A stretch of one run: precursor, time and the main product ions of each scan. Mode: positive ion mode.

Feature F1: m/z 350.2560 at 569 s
strong (>30%): 350.257 112.027
medium (5-30%): 313.270 348.252 223.047 331.210 331.282 131.000 231.142 329.163 314.271 239.240 296.189 313.176 315.197 179.141 311.150 313.203

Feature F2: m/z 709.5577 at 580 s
strong (>30%): 353.263 379.280
medium (5-30%): 354.266 380.283 184.071 349.267 350.293 706.589
weak (<5%): 541.412 351.294 376.276 707.489 595.478 353.217 377.267 363.264 706.495 349.224

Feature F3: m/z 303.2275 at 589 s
strong (>30%): 303.229
medium (5-30%): 201.171
weak (<5%): 212.191 162.088 83.090 257.114 262.940 285.191 123.115 203.125 211.146 107.085 171.116 137.130 291.122 120.082

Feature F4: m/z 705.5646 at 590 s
strong (>30%): 349.270
medium (5-30%): 350.274 379.279 184.072
weak (<5%): 351.270

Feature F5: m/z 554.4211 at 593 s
strong (>30%): 376.272 376.775
medium (5-30%): 339.220 554.418 377.277 244.149 321.210 357.231
weak (<5%): 130.999 207.131 223.048 413.261 340.225 395.242 377.778 339.280

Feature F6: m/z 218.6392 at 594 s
strong (>30%): 207.132
medium (5-30%): 130.999 149.013 198.121 217.099 216.134 167.021 83.086
weak (<5%): 133.999 143.117 208.133 148.994 169.014 198.865 109.100 112.026 131.134 81.070

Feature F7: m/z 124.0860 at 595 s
strong (>30%): 124.086
medium (5-30%): 102.955

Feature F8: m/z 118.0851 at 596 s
strong (>30%): 118.084
weak (<5%): 112.944

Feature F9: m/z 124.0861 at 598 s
strong (>30%): 124.086
medium (5-30%): 116.971

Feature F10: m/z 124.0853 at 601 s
strong (>30%): 124.084
medium (5-30%): 115.965 102.941 116.951

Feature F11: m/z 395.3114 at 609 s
strong (>30%): 395.311
weak (<5%): 393.301 184.069 183.000 186.107 333.831 263.192 266.044 365.295 305.747 376.292 379.317 393.178 169.105 213.163 163.094 334.869 384.238

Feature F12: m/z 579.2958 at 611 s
strong (>30%): 579.297
medium (5-30%): 184.071 535.236 507.236 577.418 536.244
weak (<5%): 533.233 435.212 577.341 521.285 491.205 405.207 457.912 506.680 157.121 433.223 576.553 184.046

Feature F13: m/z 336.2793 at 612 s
strong (>30%): 334.260 334.770 204.129 187.130 176.124
medium (5-30%): 196.139 186.124 149.003 167.018 173.118 194.169 195.112 238.138 223.145 224.146 325.227 178.117 197.092

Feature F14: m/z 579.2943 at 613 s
strong (>30%): 579.292 184.069
medium (5-30%): 577.405 253.210 371.242 476.207 124.967 533.251 577.511 164.076 314.018 445.256 571.813 567.092 313.267 321.190 244.992 418.746

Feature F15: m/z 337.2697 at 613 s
strong (>30%): 337.268
medium (5-30%): 335.261
weak (<5%): 186.125 335.223 335.191 151.100 149.105 187.127 223.144 229.941 335.744 125.018 335.769 321.309 196.146 334.767 81.071 112.989

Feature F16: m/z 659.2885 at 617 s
strong (>30%): 659.287
medium (5-30%): 657.464 639.305 656.456 347.252
weak (<5%): 230.050 534.479 401.248 402.233 301.720 654.704 334.271 546.349 388.336 609.389 640.453 366.790 87.043

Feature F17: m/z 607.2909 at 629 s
strong (>30%): 607.290
medium (5-30%): 184.071 533.261 535.269 327.226 447.214
weak (<5%): 461.227 536.268 534.261 446.206 445.204 460.217 431.198 605.412 328.229 605.463 519.238 104.107

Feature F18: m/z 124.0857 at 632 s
strong (>30%): 124.086
weak (<5%): 116.977

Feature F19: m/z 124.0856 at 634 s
strong (>30%): 124.085 124.038
medium (5-30%): 123.054 123.965 123.089

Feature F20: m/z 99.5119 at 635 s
strong (>30%): 99.512 97.009
medium (5-30%): 97.510 92.306 88.004

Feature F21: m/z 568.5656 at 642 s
strong (>30%): 568.569 300.288
medium (5-30%): 282.274 312.324 301.294 310.307 328.321
weak (<5%): 264.265 270.267 329.325 566.540 566.398 566.494 423.327 346.183 292.299 284.324 311.310

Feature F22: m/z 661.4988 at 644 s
strong (>30%): 661.501
medium (5-30%): 659.496 337.232 338.245 659.452
weak (<5%): 539.522 364.213 603.525 364.330 658.534 137.053 179.022 339.288 658.406 365.272 249.880 548.578 193.192

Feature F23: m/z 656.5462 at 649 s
strong (>30%): 337.234 279.231
medium (5-30%): 315.253 297.242 347.249 325.275 121.099 280.237 261.216 123.114 307.257 593.475 316.253 165.133 109.102 243.218 137.131 361.235

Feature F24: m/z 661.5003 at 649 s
strong (>30%): 661.500 337.233
medium (5-30%): 347.253 338.234
weak (<5%): 348.257 339.239 659.462

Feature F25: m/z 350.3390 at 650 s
strong (>30%): 350.340 88.111
medium (5-30%): 231.039 292.271 224.198 168.154 198.173 184.072 252.081 230.147 348.248 293.172 347.951 84.935 143.080 118.066 267.255 238.216

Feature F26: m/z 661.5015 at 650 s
strong (>30%): 661.500 337.232
medium (5-30%): 338.239 347.254 348.263
weak (<5%): 659.491 339.245 320.935 159.120 184.075 373.211 612.409 646.605 566.267 217.156 298.242 317.054 332.114

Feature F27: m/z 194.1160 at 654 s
strong (>30%): 194.113
medium (5-30%): 135.046 177.080

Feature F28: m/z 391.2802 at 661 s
strong (>30%): 391.279
medium (5-30%): 184.073 288.048 162.088 155.008 258.003 149.091 249.074
weak (<5%): 258.134 156.968 280.012 335.100 389.232 111.117 331.221 389.305 343.224 378.736

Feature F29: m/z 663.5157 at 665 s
strong (>30%): 663.519
medium (5-30%): 523.492 522.481 661.490 525.509 524.504 337.231 299.242 524.443 551.324 660.489 488.441 496.305
weak (<5%): 522.432 561.015 620.376 599.242 266.280

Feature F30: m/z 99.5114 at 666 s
strong (>30%): 99.511
medium (5-30%): 97.010 98.006

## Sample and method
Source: Mus musculus
Acquired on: maXis
Study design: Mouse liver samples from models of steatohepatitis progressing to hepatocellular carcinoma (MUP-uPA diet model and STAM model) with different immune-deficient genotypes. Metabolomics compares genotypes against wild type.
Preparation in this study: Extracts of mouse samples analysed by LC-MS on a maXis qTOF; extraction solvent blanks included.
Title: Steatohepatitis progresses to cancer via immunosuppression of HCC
